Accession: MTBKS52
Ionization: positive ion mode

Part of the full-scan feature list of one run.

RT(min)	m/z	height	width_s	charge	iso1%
18.12	641.653	5.3e0	4	-	-
18.12	407.801	5.1e0	4	-	-
18.13	180.992	1.1e1	6	-	-
18.13	102.509	5.1e0	5	-	-
18.14	247.865	2.3e1	5	-	-
18.14	146.979	9.1e0	2	-	-
18.15	117.963	1.1e1	3	-	-
18.16	125.967	1.3e1	4	-	-
18.16	193.928	1.1e1	5	-	-
18.16	101.973	6.1e0	6	-	-
18.17	126.957	8.1e0	4	-	-
18.17	421.770	5.1e0	4	-	-
18.18	140.963	2.2e1	6	-	-
18.19	156.972	2.6e1	5	-	-
18.19	185.923	6.1e0	6	-	-
18.20	126.968	2.4e1	5	-	-
18.20	165.984	5.4e0	3	-	-
18.21	208.948	5.1e0	4	-	-
18.21	146.991	3.0e0	4	-	-
18.21	135.948	9.1e0	5	-	-
18.21	152.964	7.1e0	5	-	-
18.22	138.969	7.1e0	4	-	-
18.22	161.975	4.1e0	5	-	-
18.24	478.718	8.1e0	4	-	-
18.24	365.794	7.1e0	3	-	-
18.25	276.897	1.8e1	4	-	-
18.25	193.923	1.4e1	9	-	-
18.25	165.451	7.1e0	8	-	-
18.25	409.783	7.1e0	6	-	-
18.25	191.932	6.1e0	4	-	-
18.26	263.871	3.6e1	6	-	-
18.26	103.957	6.1e0	4	-	-
18.26	176.972	6.1e0	6	-	-
18.26	199.417	3.0e0	3	-	-
18.27	262.865	1.7e1	5	-	-
18.27	247.883	1.0e1	4	-	-
18.27	272.891	5.7e0	4	-	-
18.27	102.091	5.1e0	3	-	-
18.27	117.937	2.1e1	6	-	-
18.27	107.960	7.1e0	3	-	-
